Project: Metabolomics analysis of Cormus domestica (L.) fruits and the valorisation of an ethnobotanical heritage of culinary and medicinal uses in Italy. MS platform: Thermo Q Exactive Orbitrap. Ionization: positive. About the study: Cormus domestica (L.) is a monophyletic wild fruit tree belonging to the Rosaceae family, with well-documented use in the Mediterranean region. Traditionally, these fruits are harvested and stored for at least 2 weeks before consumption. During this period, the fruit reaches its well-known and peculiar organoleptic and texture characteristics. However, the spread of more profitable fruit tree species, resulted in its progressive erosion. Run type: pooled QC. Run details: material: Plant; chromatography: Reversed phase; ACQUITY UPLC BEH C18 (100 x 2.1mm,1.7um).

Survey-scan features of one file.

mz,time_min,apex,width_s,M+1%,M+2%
207.0649,0.50,2.1e6,4,-,-
350.1440,0.50,2.1e6,2,-,-
227.0580,0.50,2.0e6,3,-,-
277.1025,0.50,2.0e6,3,-,-
233.1128,0.50,2.0e6,3,-,-
231.0971,0.50,1.9e6,3,-,-
173.0554,0.50,1.8e6,3,-,-
88.0391,0.50,1.8e6,5,-,-
192.0500,0.50,1.7e6,3,-,-
476.1601,0.50,1.6e6,4,-,-
238.0375,0.50,1.6e6,3,-,-
232.1288,0.50,1.6e6,2,-,-
97.0305,0.50,1.6e6,5,-,-
195.0050,0.50,1.5e6,4,-,-
337.1110,0.50,1.5e6,5,-,-
337.0759,0.50,1.4e6,2,-,-
303.1070,0.50,1.4e6,3,-,-
243.0260,0.50,1.4e6,4,-,-
107.0489,0.50,1.2e6,5,-,-
323.0969,0.50,1.2e6,2,-,-
230.1019,0.50,1.1e6,2,-,-
246.0967,0.50,1.1e6,3,-,-
264.0710,0.50,1.1e6,2,-,-
153.0754,0.51,5.2e6,4,-,-
131.0700,0.51,5.1e6,5,-,-
234.0967,0.51,4.7e6,4,-,-
137.0806,0.51,3.7e6,6,-,-
70.0367,0.51,2.8e6,4,-,-
262.1280,0.51,2.5e6,3,-,-
160.0682,0.51,2.5e6,6,-,-
84.0805,0.51,2.1e6,3,-,-
121.0393,0.51,2.0e6,3,-,-
448.1651,0.51,1.9e6,3,-,-
95.0489,0.51,1.5e6,6,-,-
308.1336,0.51,1.4e6,3,-,-
263.0868,0.51,1.4e6,3,-,-
368.1545,0.51,1.1e6,2,-,-
291.0471,0.51,1.1e6,4,-,-
509.1468,0.51,8.8e6,2,23,-
144.0652,0.51,6.0e6,4,-,-
223.0807,0.51,4.2e6,4,-,-
126.0547,0.51,1.9e6,4,-,-
195.0859,0.51,1.9e6,5,-,-
245.0763,0.51,1.5e6,3,-,-
123.0649,0.51,1.4e6,4,-,-
112.0472,0.52,7.4e6,5,-,-
280.1386,0.52,7.1e6,3,-,-
113.0343,0.52,5.4e6,3,-,-
504.1915,0.52,4.8e6,3,-,-
71.0489,0.52,4.8e6,6,-,-
228.1437,0.52,4.7e6,3,-,-
153.0543,0.52,3.8e6,6,-,-
274.0916,0.52,2.7e6,3,-,-
225.0152,0.52,2.6e6,3,-,-
173.0445,0.52,2.4e6,8,-,-
168.0651,0.52,2.2e6,4,-,-
112.9996,0.52,2.1e6,3,-,-
202.0705,0.52,2.0e6,3,-,-
131.0101,0.52,2.0e6,2,-,-
460.2019,0.52,1.8e6,3,-,-
671.1992,0.52,1.8e6,1,-,-
309.0939,0.52,1.7e6,1,-,-
156.0651,0.52,1.0e6,4,-,-
298.1491,0.52,9.4e6,4,15,-
73.0282,0.52,8.6e6,6,-,-
200.1124,0.52,4.6e6,3,-,-
162.0757,0.52,4.5e6,10,-,-
135.0648,0.52,4.3e6,5,-,-
522.2019,0.52,3.8e6,3,-,-
300.1649,0.52,3.7e6,2,-,-
75.0439,0.52,2.9e6,5,-,-
197.1015,0.52,2.5e6,3,-,-
284.0984,0.52,2.4e6,3,-,-
246.1443,0.52,2.1e6,3,-,-
291.0832,0.52,2.0e6,2,-,-
175.0791,0.52,1.9e6,4,-,-
317.0837,0.52,1.6e6,3,-,-
689.2097,0.52,1.4e6,2,-,-
181.0702,0.52,1.4e6,4,-,-
194.0736,0.52,1.3e6,4,-,-
88.0472,0.52,1.2e6,3,-,-
175.0598,0.53,1.0e7,7,-,-
101.0231,0.53,8.8e6,7,-,-
113.0594,0.53,8.5e6,6,-,-
157.0492,0.53,7.8e6,4,-,-
139.0386,0.53,7.5e6,7,-,-
527.1573,0.53,7.3e6,3,22,-
72.0805,0.53,6.7e6,2,-,-
385.1311,0.53,4.8e6,3,-,-
189.0756,0.53,4.4e6,11,-,-
121.0645,0.53,4.1e6,2,-,-
207.0859,0.53,3.1e6,12,-,-
290.0755,0.53,2.7e6,2,-,-
155.0700,0.53,2.0e6,7,-,-
245.1281,0.53,1.7e6,24,-,-
138.0911,0.53,1.5e6,3,-,-
189.0948,0.53,1.3e6,3,-,-
707.2209,0.53,1.2e6,2,-,-
185.0807,0.53,1.2e6,6,-,-
200.0551,0.53,1.1e6,4,-,-
244.0793,0.53,1.1e6,1,-,-
149.0595,0.53,1.0e6,6,-,-
206.0657,0.53,1.0e6,13,-,-
177.0754,0.54,7.3e6,8,10,24
275.0733,0.54,4.8e6,2,-,-
261.0953,0.54,4.5e6,5,-,-
105.0544,0.54,3.8e6,5,-,-
212.1123,0.54,3.2e6,6,-,-
191.0911,0.54,3.0e6,7,-,-
335.0943,0.54,3.0e6,6,-,-
143.0699,0.54,2.7e6,7,-,-
173.0807,0.54,2.6e6,7,-,-
191.0546,0.54,2.5e6,10,-,-
395.1153,0.54,1.9e6,2,-,-
349.1100,0.54,1.8e6,3,-,-
155.0336,0.54,1.6e6,13,-,-
250.1281,0.54,1.4e6,4,-,-
291.0686,0.54,1.4e6,3,-,-
414.0447,0.54,1.0e6,2,-,-
230.9897,0.54,7.5e6,4,-,-
125.0231,0.54,7.4e6,16,-,-
321.0787,0.54,7.3e6,4,13,-
131.0336,0.54,3.9e6,13,-,-
141.0179,0.54,2.7e6,14,-,-
195.1223,0.54,1.9e6,11,-,-
249.0367,0.54,1.8e6,1,-,-
409.1308,0.54,1.4e6,4,-,-
200.0439,0.54,1.1e6,3,-,-
119.0700,0.55,5.3e6,5,-,-
395.0789,0.55,2.4e6,4,-,-
388.1806,0.55,2.1e6,2,-,-
411.1467,0.55,1.8e6,3,-,-
211.1438,0.55,1.1e6,352,-,-
256.1386,0.55,2.0e6,3,-,-
326.1805,0.55,1.4e6,8,-,-
197.1282,0.55,1.3e6,349,-,-
231.0471,0.55,1.2e6,8,-,-
316.1234,0.56,2.5e6,3,-,-
119.0337,0.56,2.0e6,13,-,-
196.0813,0.56,1.5e6,11,-,-
344.1546,0.56,1.5e6,3,-,-
177.0228,0.56,1.4e6,4,-,-
148.0424,0.56,1.2e6,4,-,-
177.0389,0.56,1.2e6,8,-,-
187.0571,0.56,1.9e6,2,-,-
256.1022,0.56,1.4e6,3,-,-
368.0030,0.56,1.3e6,5,-,-
172.9844,0.57,3.5e6,3,-,-
330.1390,0.57,3.2e6,3,-,-
117.0227,0.57,1.6e6,6,-,-
492.1916,0.57,1.5e6,5,-,-
340.1234,0.57,1.4e6,3,-,-
296.0973,0.57,1.3e6,8,-,-
321.9614,0.58,4.3e6,3,-,-
322.9698,0.58,1.8e6,4,-,-
306.9968,0.58,1.5e6,4,-,-
312.9666,0.58,1.4e6,4,-,-
277.9716,0.58,1.1e6,4,-,-
99.0074,0.58,1.0e6,6,-,-
152.0550,0.58,4.8e6,4,12,-
135.0285,0.58,4.0e6,5,-,-
154.0020,0.58,2.6e6,3,-,-
71.0125,0.58,2.3e6,7,-,-
300.1285,0.58,1.7e6,4,-,-
221.0127,0.58,1.3e6,3,-,-
330.9632,0.58,1.3e6,3,-,-
231.0262,0.58,1.2e6,4,-,-
324.9695,0.58,1.2e6,3,-,-
117.0180,0.58,1.1e6,5,-,-
244.0336,0.58,1.1e6,4,-,-
245.0628,0.59,4.4e6,11,-,-
238.0917,0.59,3.8e6,5,-,-
240.1437,0.59,2.6e6,5,-,-
293.0080,0.59,2.4e6,4,-,-
176.1278,0.59,1.6e6,6,-,-
291.0192,0.59,1.2e6,3,-,-
379.9667,0.59,1.1e6,4,-,-
312.1285,0.59,1.0e6,8,-,-
215.0520,0.59,9.3e6,5,8,-
254.1594,0.59,9.2e6,5,13,-
268.1387,0.59,2.4e6,5,-,-
107.0700,0.59,2.3e6,8,-,-
238.1281,0.60,4.1e6,3,-,-
240.1073,0.60,2.4e6,6,-,-
221.0418,0.60,4.8e6,1,-,-
497.1469,0.61,3.4e6,6,25,-
130.0972,0.61,1.5e6,4,-,-
218.9809,0.61,1.0e6,3,-,-
291.1047,0.64,3.1e6,4,-,-
171.0652,0.64,1.1e6,7,-,-
176.9842,0.65,1.4e6,3,-,-
377.0684,0.65,1.3e6,5,-,-
161.0119,0.66,1.8e6,3,-,-
201.0365,0.66,1.8e6,24,-,-
271.2629,0.66,1.2e6,135,-,-
123.0472,0.67,3.4e6,10,-,-
187.0234,0.68,1.0e6,4,-,-
169.0129,0.68,3.1e6,4,-,-
152.0471,0.69,1.5e6,23,-,-
217.0199,0.69,1.3e6,6,-,-
